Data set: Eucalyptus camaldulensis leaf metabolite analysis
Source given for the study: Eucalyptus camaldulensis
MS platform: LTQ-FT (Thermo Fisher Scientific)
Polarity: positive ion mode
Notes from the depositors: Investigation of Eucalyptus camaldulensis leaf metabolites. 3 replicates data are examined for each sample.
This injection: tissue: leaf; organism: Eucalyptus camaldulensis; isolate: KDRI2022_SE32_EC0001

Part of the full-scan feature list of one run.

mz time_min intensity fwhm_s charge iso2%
609.289 5.04 1.2e6 9 - -
810.416 5.04 7.3e4 32 2 -
611.294 5.04 7.2e4 9 - -
609.281 5.14 2.1e5 25 1 -
376.039 5.28 6.9e4 7 1 101
376.038 5.34 8.7e4 10 1 80
274.873 5.60 9.9e4 8 - -
510.784 5.60 9.3e4 11 - -
358.835 5.60 8.8e4 6 - -
442.796 5.63 9.2e4 11 - -
526.758 5.63 9.0e4 11 - -
594.745 5.63 7.0e4 9 - -
290.847 5.68 1.1e5 13 - -
374.809 5.68 9.3e4 9 - -
381.080 5.82 1.3e5 11 1 -
814.284 6.06 8.9e5 10 1 11
705.186 6.06 2.6e5 10 1 6
814.239 6.06 2.5e5 10 1 9
814.267 6.06 2.1e5 10 1 9
505.177 6.06 1.7e5 10 1 -
487.166 6.06 7.9e4 8 1 -
689.212 6.09 2.5e5 12 1 7
564.214 6.09 1.9e5 8 1 -
439.143 6.09 7.3e4 10 1 -
684.257 6.12 9.2e4 14 1 -
460.167 6.16 1.7e5 8 - -
335.095 6.20 9.3e4 8 1 -
652.230 6.23 4.1e5 10 1 5
652.202 6.23 7.4e4 10 1 -
527.159 6.26 5.8e5 10 1 3
1031.329 6.26 3.4e5 8 1 11
543.133 6.26 2.1e5 10 1 -
1047.303 6.26 8.9e4 14 1 17
527.140 6.26 8.4e4 10 1 -
522.203 6.30 7.3e5 10 1 2
1026.373 6.30 4.0e5 8 1 16
681.232 6.30 3.2e5 8 1 -
685.241 6.30 2.7e5 9 1 -
667.230 6.30 1.4e5 11 1 -
522.185 6.30 1.3e5 10 - -
522.196 6.30 9.7e4 12 1 18
376.038 6.30 9.7e4 26 1 -
685.209 6.30 7.9e4 8 1 -
681.201 6.30 7.9e4 8 - -
685.229 6.30 7.3e4 8 1 -
864.320 6.33 9.1e4 9 1 -
365.105 6.36 2.4e5 7 1 3
519.178 6.36 2.2e5 8 1 -
360.150 6.41 7.4e5 17 1 -
325.113 6.41 2.9e5 8 1 -
381.080 6.41 1.6e5 15 1 -
360.147 6.41 1.1e5 17 1 -
365.096 6.41 7.5e4 22 1 -
365.106 6.44 3.9e5 20 1 2
360.141 6.44 1.7e5 17 1 -
325.113 6.49 1.8e5 6 - -
458.187 6.51 1.0e5 9 - -
707.222 6.54 4.7e5 18 1 7
702.267 6.54 4.3e5 18 1 6
1044.384 6.54 2.1e5 15 1 12
1049.339 6.54 1.0e5 16 1 16
702.234 6.54 8.5e4 18 1 -
707.189 6.54 8.2e4 18 1 -
533.155 6.54 8.0e4 11 - -
704.214 6.54 7.3e4 9 2 -
376.038 6.96 1.1e5 23 - -
291.130 6.99 1.5e5 7 1 -
497.148 7.02 6.0e5 7 1 -
492.193 7.02 5.1e5 7 1 -
475.166 7.02 1.7e5 9 - -
497.131 7.02 1.0e5 7 1 -
492.176 7.02 7.9e4 7 - -
667.170 7.08 3.0e5 13 1 6
662.214 7.11 6.0e5 13 1 6
662.185 7.11 1.0e5 13 1 -
662.203 7.11 8.9e4 11 - -
291.130 7.14 1.1e5 9 - -
664.117 7.14 6.8e4 9 - -
340.124 7.16 1.4e5 7 - -
332.134 7.16 1.4e5 5 - -
308.091 7.23 2.2e5 10 1 6
376.039 7.50 1.2e5 7 - -
376.038 7.97 1.1e5 20 1 -
376.038 8.96 1.2e5 79 1 -
664.118 9.53 1.2e5 5 1 -
308.085 9.53 7.2e4 5 1 -
376.038 10.26 9.9e4 37 1 -
376.038 10.61 1.1e5 27 - -
376.038 10.92 7.4e4 9 - -
376.038 11.44 9.6e4 19 - -
376.038 11.95 1.0e5 49 - -
376.039 12.54 9.3e4 7 - -
539.159 12.72 1.2e5 9 1 -
534.203 12.72 9.1e4 9 1 -
709.181 12.72 8.9e4 43 1 5
704.225 12.72 8.6e4 28 1 6
376.038 13.47 1.1e5 35 1 -
376.038 13.78 1.1e5 34 1 -
668.110 13.78 7.9e4 12 1 4
335.131 13.96 8.3e4 11 1 -
376.038 14.35 1.1e5 11 - -
467.210 14.47 7.4e4 5 1 -
376.038 14.49 1.2e5 16 1 -
464.202 14.54 2.1e5 8 - -
575.257 14.54 1.8e5 10 2 -
529.181 14.54 1.0e5 10 1 -
376.038 14.79 1.3e5 20 1 85
305.114 14.95 9.8e4 7 - -
300.166 15.00 3.8e5 6 1 -
306.125 15.00 7.8e4 8 - -
300.165 15.04 6.6e5 5 1 1
302.112 15.04 8.9e4 5 2 -
587.253 15.09 8.4e5 10 1 4
305.121 15.09 6.4e5 16 1 2
582.297 15.09 3.8e5 9 1 4
305.114 15.09 1.8e5 13 1 8
655.241 15.09 1.7e5 13 1 5
300.159 15.09 1.7e5 14 1 6
443.178 15.09 1.3e5 9 2 -
649.223 15.09 1.3e5 9 1 -
584.244 15.09 1.1e5 9 2 -
305.118 15.09 1.1e5 17 1 13
300.166 15.11 7.7e5 9 1 1
302.112 15.11 1.2e5 7 2 -
565.271 15.11 7.6e4 9 1 -
376.039 15.93 8.7e4 9 - -
376.038 16.14 1.1e5 21 1 -
379.158 16.27 1.8e5 15 1 2
668.110 16.65 1.1e5 24 1 6
376.038 16.81 1.2e5 50 1 -
382.171 17.17 1.5e5 9 1 -
404.153 17.17 8.5e4 9 1 -
376.040 17.32 1.2e5 7 1 -
376.038 17.38 1.3e5 32 - -
235.181 17.38 6.8e4 7 1 -
376.038 18.01 1.3e5 27 - -
423.184 18.21 7.0e4 12 1 -
376.038 18.35 1.3e5 15 1 -
320.140 18.42 1.2e5 11 1 -
319.136 18.44 8.4e5 14 1 1
314.181 18.44 7.3e5 11 1 2
615.284 18.44 4.2e5 8 1 5
610.329 18.44 3.2e5 8 1 6
319.130 18.44 2.2e5 11 1 2
314.174 18.44 1.7e5 11 1 -
315.184 18.44 1.1e5 5 1 -
314.178 18.44 1.0e5 11 1 14
464.202 18.44 1.0e5 5 2 -
612.276 18.44 9.6e4 7 2 -
593.302 18.44 8.1e4 7 1 -
615.259 18.44 7.3e4 8 1 -
319.134 18.47 1.6e5 11 1 3
297.155 18.47 9.8e4 9 1 -
316.128 18.49 7.2e4 8 2 -
802.112 18.75 1.4e5 15 1 9
807.067 18.75 8.3e4 16 1 5
235.181 18.78 7.7e4 50 1 -
652.115 19.01 1.0e5 18 1 5
657.070 19.01 9.1e4 19 1 7
376.038 19.37 1.1e5 7 - -
376.038 19.49 1.4e5 27 - -
373.113 19.90 1.1e5 15 1 -
376.038 20.06 1.3e5 15 - -
376.038 20.18 1.4e5 16 1 -
376.038 20.44 1.3e5 11 1 -
235.181 20.59 6.9e4 7 - -
376.038 20.65 1.4e5 11 1 3
235.181 20.65 8.1e4 102 - -
376.038 20.77 1.5e5 15 - -
378.035 20.77 1.3e5 232 1 31
635.089 20.77 1.2e5 13 1 5
652.115 20.77 1.1e5 15 1 7
657.070 20.77 9.8e4 15 1 7
205.094 20.87 8.5e4 15 1 -
839.179 20.87 7.1e4 9 1 -
205.097 20.89 1.9e5 13 1 -
205.098 20.92 2.4e5 7 1 -
409.187 20.92 1.2e5 9 1 -
205.096 20.92 1.0e5 13 1 -
989.175 20.92 9.5e4 15 1 13
376.038 21.19 1.5e5 22 1 -
802.112 21.19 1.1e5 16 1 9
235.180 21.28 8.2e4 56 - -
376.038 21.70 1.4e5 25 1 -
467.189 21.73 1.1e5 7 1 -
386.202 21.76 1.4e5 9 1 -
391.158 21.76 1.2e5 11 1 -
462.234 21.76 9.3e4 9 1 -
357.152 21.79 7.2e4 9 1 -
371.168 22.34 1.7e5 8 1 4
331.175 22.34 9.4e4 8 1 -
376.038 22.38 1.6e5 10 1 -
235.181 22.44 7.1e4 7 - -
235.181 22.56 8.7e4 68 - -
376.038 22.72 1.5e5 46 1 -
366.213 22.75 1.4e5 6 - -
371.168 22.77 3.1e5 10 1 2
697.365 22.77 9.0e4 7 1 -
366.212 22.80 1.4e5 12 - -
355.102 22.84 8.8e5 9 1 1
